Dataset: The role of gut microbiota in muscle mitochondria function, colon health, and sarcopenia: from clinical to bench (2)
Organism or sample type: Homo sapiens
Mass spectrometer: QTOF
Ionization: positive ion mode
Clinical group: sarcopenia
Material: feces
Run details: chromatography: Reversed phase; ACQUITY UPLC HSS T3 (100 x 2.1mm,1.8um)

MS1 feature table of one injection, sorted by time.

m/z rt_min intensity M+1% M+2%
227.164 5.79 7.8e2 - -
420.227 5.79 2.5e2 - -
265.179 5.80 1.1e3 - -
295.020 5.81 4.0e2 - -
355.154 5.82 8.9e2 - -
373.165 5.82 8.6e2 - -
426.053 5.82 4.4e2 - -
335.196 5.82 3.7e2 - -
225.148 5.82 3.7e2 - -
329.150 5.83 6.2e2 - -
330.156 5.83 3.4e2 - -
363.156 5.83 3.1e2 - -
360.238 5.84 5.7e2 - -
275.175 5.85 7.0e2 - -
186.119 5.85 3.5e2 - -
339.268 5.87 3.9e2 - -
113.060 5.87 2.8e2 - -
353.230 5.88 6.0e2 - -
300.217 5.88 4.9e2 - -
127.075 5.88 3.1e2 - -
209.154 5.89 8.3e2 - -
249.146 5.89 6.5e2 - -
283.190 5.89 6.1e2 - -
266.179 5.89 3.2e2 - -
305.173 5.90 8.1e2 - -
354.264 5.90 5.9e2 - -
341.193 5.92 3.9e2 - -
303.170 5.93 1.2e3 - -
519.110 5.94 9.7e2 - -
543.107 5.94 8.3e2 - -
281.174 5.94 4.9e2 - -
259.145 5.96 6.6e2 - -
265.140 5.96 3.1e2 - -
491.296 5.96 2.8e2 - -
180.102 5.96 2.6e2 - -
253.180 5.97 3.7e2 - -
229.142 5.97 3.3e2 - -
331.164 5.99 9.1e2 - -
325.199 5.99 7.4e2 - -
249.184 5.99 4.3e2 - -
225.148 5.99 3.4e2 - -
318.227 6.00 6.6e2 - -
223.169 6.00 6.2e2 - -
596.350 6.01 3.4e2 - -
336.235 6.01 2.7e2 - -
361.176 6.02 1.1e3 - -
448.305 6.02 1.1e3 - -
416.352 6.02 6.1e2 - -
504.267 6.02 5.0e2 - -
488.297 6.03 1.1e3 - -
430.294 6.03 6.3e2 - -
273.123 6.03 4.8e2 - -
412.283 6.03 4.0e2 - -
593.330 6.03 2.8e2 - -
470.264 6.03 6.4e2 - -
298.274 6.03 5.1e2 - -
397.227 6.04 6.9e2 - -
253.141 6.04 4.8e2 - -
463.265 6.04 3.7e2 - -
297.242 6.04 3.6e2 - -
269.106 6.05 1.1e3 - -
355.246 6.05 9.4e2 - -
275.123 6.05 7.5e2 - -
310.133 6.05 5.6e2 - -
297.158 6.06 1.1e3 - -
291.088 6.06 7.3e2 - -
265.140 6.06 2.5e2 - -
398.341 6.07 1.1e3 - -
335.185 6.07 2.6e2 - -
305.182 6.07 9.8e2 - -
381.311 6.07 4.5e2 - -
359.112 6.08 6.4e2 - -
329.148 6.08 5.5e2 - -
186.119 6.10 3.2e2 - -
295.151 6.10 2.6e2 - -
247.169 6.11 4.2e2 - -
82.999 6.11 3.3e2 - -
213.149 6.11 2.5e2 - -
395.146 6.12 8.6e2 - -
355.154 6.12 4.1e2 - -
107.967 6.12 3.4e2 - -
293.173 6.13 4.2e2 - -
363.190 6.14 9.3e2 - -
229.141 6.14 3.0e2 - -
333.203 6.15 7.5e2 - -
225.148 6.15 2.8e2 - -
349.198 6.16 7.0e2 - -
298.144 6.17 1.2e3 - -
355.245 6.17 8.9e2 - -
130.159 6.17 4.6e2 - -
331.164 6.17 4.3e2 - -
297.242 6.17 3.3e2 - -
305.172 6.20 6.2e2 - -
145.123 6.22 5.7e2 - -
385.114 6.22 4.7e2 - -
94.041 6.22 5.0e2 - -
222.170 6.23 1.1e3 - -
89.060 6.23 7.9e2 - -
490.352 6.23 7.4e2 - -
306.086 6.23 3.7e2 - -
322.141 6.25 8.3e2 - -
302.175 6.26 1.2e3 - -
361.175 6.26 7.2e2 - -
250.111 6.27 1.3e3 - -
331.115 6.27 4.0e2 - -
501.240 6.27 4.9e2 - -
293.173 6.27 3.4e2 - -
256.263 6.34 3.2e2 - -
249.145 6.34 3.1e2 - -
277.182 6.36 4.3e2 - -
298.144 6.39 5.1e2 - -
107.967 6.41 4.2e2 - -
406.352 6.42 1.1e3 - -
227.164 6.42 3.3e2 - -
99.980 6.42 2.5e2 - -
241.179 6.43 5.7e2 - -
341.193 6.43 2.6e2 - -
359.182 6.44 4.9e2 - -
281.173 6.44 3.7e2 - -
249.147 6.44 2.9e2 - -
325.199 6.45 3.6e2 - -
239.163 6.45 3.0e2 - -
328.248 6.46 7.0e2 - -
290.269 6.46 4.7e2 - -
186.119 6.46 2.6e2 - -
337.236 6.46 2.3e2 - -
319.190 6.47 8.4e2 - -
267.196 6.47 4.1e2 - -
107.070 6.47 2.8e2 - -
589.300 6.48 4.8e2 - -
283.190 6.48 3.8e2 - -
342.227 6.48 3.4e2 - -
109.101 6.50 2.9e2 - -
344.242 6.50 2.8e2 - -
261.101 6.50 2.7e2 - -
591.316 6.51 5.9e2 - -
221.153 6.52 3.0e2 - -
227.164 6.52 2.6e2 - -
515.369 6.53 7.7e2 - -
80.948 6.53 3.7e2 - -
240.988 6.54 3.4e2 - -
209.154 6.55 3.3e2 - -
253.215 6.55 2.5e2 - -
263.162 6.56 6.0e2 - -
187.064 6.56 2.9e2 - -
239.163 6.56 2.6e2 - -
448.305 6.57 8.0e2 - -
365.277 6.58 8.9e2 - -
448.222 6.60 7.4e2 - -
486.258 6.60 4.0e2 - -
109.101 6.61 4.9e2 - -
353.230 6.62 1.1e3 - -
423.321 6.62 5.8e2 - -
175.148 6.62 5.4e2 - -
266.151 6.62 3.8e2 - -
295.227 6.63 1.2e3 - -
81.070 6.63 6.4e2 - -
445.303 6.63 4.6e2 - -
67.055 6.63 2.9e2 - -
95.086 6.64 8.2e2 - -
193.159 6.64 7.3e2 - -
211.169 6.64 7.1e2 - -
313.237 6.64 4.7e2 - -
279.093 6.65 4.0e2 - -
360.237 6.68 3.6e2 - -
158.154 6.69 7.6e2 - -
339.043 6.69 3.3e2 - -
456.367 6.69 3.0e2 - -
221.153 6.71 4.2e2 - -
328.248 6.71 9.0e2 - -
300.159 6.71 5.8e2 - -
450.238 6.72 8.5e2 - -
321.168 6.72 3.2e2 - -
318.227 6.72 3.2e2 - -
293.172 6.73 2.7e2 - -
275.200 6.75 3.3e2 - -
240.987 6.75 3.1e2 - -
281.173 6.77 2.9e2 - -
319.227 6.78 3.7e2 - -
359.220 6.79 4.2e2 - -
301.217 6.79 3.9e2 - -
277.215 6.79 2.9e2 - -
351.214 6.81 1.1e3 - -
316.285 6.81 6.6e2 - -
261.101 6.81 3.1e2 - -
221.153 6.82 3.6e2 - -
251.201 6.82 3.3e2 - -
207.158 6.82 2.5e2 - -
333.203 6.83 1.1e3 - -
277.178 6.84 2.8e2 - -
97.065 6.86 4.7e2 - -
109.065 6.86 3.6e2 - -
225.148 6.87 2.8e2 - -
699.282 6.88 5.0e2 - -
186.119 6.89 3.5e2 - -
426.321 6.90 1.1e3 - -
373.274 6.90 3.8e2 - -
359.183 6.91 1.2e3 - -
277.179 6.91 6.1e2 - -
229.141 6.91 3.5e2 - -
364.269 6.91 4.4e2 - -
316.285 6.91 3.4e2 - -
107.070 6.91 3.1e2 - -
294.214 6.91 2.7e2 - -
655.274 6.93 5.9e2 - -
363.217 6.93 2.4e2 - -
360.237 6.94 2.8e2 - -
414.299 6.96 5.1e2 - -
279.156 6.96 2.6e2 - -
432.311 6.97 6.9e2 - -
489.281 6.97 3.4e2 - -
472.302 6.97 3.1e2 - -
275.200 7.00 3.0e2 - -
473.286 7.01 6.2e2 - -
237.184 7.01 3.3e2 - -
337.235 7.01 2.9e2 - -
289.190 7.03 5.8e2 - -
277.217 7.04 2.9e2 - -
293.210 7.06 1.3e3 - -
346.258 7.06 1.0e3 - -
311.221 7.06 7.1e2 - -
557.304 7.06 6.8e2 - -
491.372 7.06 6.1e2 - -
533.343 7.06 4.4e2 - -
447.271 7.06 3.0e2 - -
255.195 7.07 4.8e2 - -
517.313 7.07 3.0e2 - -
491.297 7.08 4.1e2 - -
95.085 7.08 3.8e2 - -
655.273 7.08 3.8e2 - -
493.313 7.08 3.5e2 - -
321.169 7.09 3.5e2 - -
347.182 7.09 3.2e2 - -
253.216 7.10 7.3e2 - -
325.199 7.10 3.0e2 - -
296.230 7.10 2.5e2 - -
189.091 7.11 1.1e3 - -
358.294 7.11 4.2e2 - -
277.178 7.11 3.3e2 - -
369.224 7.11 4.4e2 - -
99.980 7.11 2.5e2 - -
240.987 7.12 4.0e2 - -
229.142 7.14 3.2e2 - -
470.383 7.15 5.9e2 - -
432.311 7.15 4.2e2 - -
414.300 7.15 3.3e2 - -
450.320 7.16 1.0e3 30 -
472.302 7.16 5.2e2 - -
347.221 7.17 1.1e3 - -
593.332 7.17 8.4e2 38 -
517.313 7.20 3.7e2 - -
511.338 7.20 3.6e2 - -
803.540 7.22 8.4e2 - -
519.328 7.22 4.4e2 - -
373.273 7.23 5.4e2 - -
337.235 7.23 3.1e2 - -
533.308 7.23 2.9e2 - -
409.256 7.24 4.5e2 - -
288.290 7.25 4.4e2 - -
387.214 7.25 5.4e2 - -
348.225 7.25 2.3e2 - -
99.980 7.26 2.9e2 - -
94.041 7.27 4.6e2 - -
443.287 7.28 5.5e2 - -
335.219 7.30 9.8e2 - -
258.279 7.30 6.8e2 - -
305.173 7.30 5.6e2 - -
107.070 7.30 3.1e2 - -
365.193 7.30 2.7e2 - -
250.177 7.30 2.4e2 - -
369.347 7.30 1.2e3 24 -
475.302 7.30 1.2e3 32 -
275.200 7.30 5.0e2 - -
223.169 7.30 3.1e2 - -
390.357 7.32 1.0e3 - -
361.234 7.32 4.3e2 - -
321.240 7.32 3.9e2 - -
229.141 7.32 3.2e2 - -
277.178 7.34 2.6e2 - -
453.167 7.35 8.5e2 - -
119.085 7.35 9.5e2 - -
240.987 7.35 3.3e2 - -
99.980 7.35 3.0e2 - -
297.242 7.36 4.6e2 - -
460.269 7.36 3.4e2 - -
288.289 7.37 4.4e2 - -
262.981 7.38 7.4e2 - -
338.967 7.39 6.4e2 - -
299.257 7.39 3.9e2 - -
107.967 7.40 4.6e2 - -
339.250 7.40 4.5e2 - -
347.182 7.40 3.3e2 - -
323.184 7.40 2.7e2 - -
443.289 7.40 6.6e2 - -
403.295 7.40 4.2e2 - -
107.070 7.40 2.9e2 - -
327.007 7.42 4.5e2 - -
275.199 7.42 3.2e2 - -
95.086 7.43 4.3e2 - -
491.296 7.45 3.0e2 - -
521.344 7.45 2.8e2 - -
415.280 7.45 4.2e2 - -
447.271 7.45 3.4e2 - -
237.185 7.45 2.8e2 - -
493.312 7.46 3.7e2 - -
223.169 7.46 3.0e2 - -
489.282 7.46 3.0e2 - -
518.353 7.47 3.6e2 - -
475.299 7.48 5.4e2 - -
439.331 7.48 4.7e2 - -
533.308 7.48 3.3e2 - -
286.238 7.49 4.6e2 - -
583.252 7.50 1.0e3 - -
637.158 7.50 3.7e2 - -
517.349 7.50 8.9e2 - -
269.211 7.51 1.1e3 - -
337.235 7.52 6.3e2 - -
291.193 7.53 9.0e2 - -
625.358 7.53 6.7e2 - -
251.201 7.53 6.4e2 - -
281.247 7.53 6.1e2 - -
459.346 7.53 5.0e2 - -
441.335 7.53 4.0e2 - -
519.328 7.54 7.3e2 - -
94.041 7.54 5.0e2 - -
535.322 7.54 3.8e2 - -
375.289 7.55 5.0e2 - -
517.313 7.55 4.8e2 - -
426.261 7.55 3.8e2 - -
521.344 7.55 3.2e2 - -
300.290 7.55 1.0e3 - -
282.279 7.55 5.3e2 - -
789.465 7.57 6.8e2 50 -
407.301 7.57 6.1e2 - -
675.540 7.57 6.0e2 - -
416.215 7.57 3.9e2 - -
421.317 7.58 1.1e3 - -
474.226 7.58 8.6e2 - -
371.327 7.59 9.0e2 - -
434.312 7.59 4.8e2 - -
441.336 7.63 3.2e2 - -
517.312 7.63 3.0e2 - -
426.261 7.65 8.6e2 - -
408.310 7.65 1.3e3 26 -
498.243 7.65 9.4e2 - -
309.258 7.65 8.4e2 - -
882.500 7.65 4.3e2 - -
346.258 7.69 4.5e2 - -
827.468 7.70 9.2e2 - -
446.254 7.72 9.4e2 - -
473.264 7.72 9.4e2 40 -
295.117 7.72 7.8e2 - -
397.200 7.72 4.8e2 - -
846.439 7.73 8.1e2 66 -
107.086 7.73 7.1e2 - -
77.039 7.73 3.4e2 - -
751.436 7.74 6.4e2 - -
547.327 7.75 9.5e2 - -
104.993 7.75 8.6e2 - -
130.159 7.77 4.2e2 - -
291.194 7.78 7.8e2 - -
346.332 7.79 3.9e2 - -
406.295 7.79 4.1e2 - -
303.309 7.83 2.8e2 - -
477.319 7.83 2.8e2 - -
346.259 7.84 4.8e2 - -
529.889 7.84 5.1e2 - -
251.201 7.86 7.2e2 - -
80.948 7.86 3.2e2 - -
333.203 7.87 7.0e2 - -
304.300 7.89 7.1e2 - -
240.987 7.89 3.5e2 - -
81.070 7.90 3.2e2 - -
89.060 7.90 2.9e2 - -
328.248 7.91 5.0e2 - -
517.385 7.91 4.7e2 - -
335.257 7.91 4.4e2 - -
375.251 7.91 4.1e2 - -
207.159 7.91 2.5e2 - -
229.141 7.92 3.7e2 - -
321.240 7.93 7.9e2 - -
518.352 7.93 3.2e2 - -
119.085 7.95 1.1e3 - -
453.168 7.95 8.7e2 - -
851.395 7.95 4.2e2 - -
545.342 7.97 2.4e2 - -
335.219 7.98 8.5e2 - -
299.257 7.99 3.6e2 - -
517.314 7.99 2.6e2 - -
478.227 7.99 3.5e2 - -
519.328 8.00 4.0e2 - -
475.303 8.00 2.7e2 - -
309.205 8.02 5.2e2 - -
473.288 8.02 3.0e2 - -
281.247 8.03 1.2e3 - -
311.221 8.04 5.1e2 - -
147.117 8.05 8.0e2 - -
203.180 8.06 1.1e3 - -
217.196 8.06 1.1e3 - -
482.404 8.06 3.8e2 - -
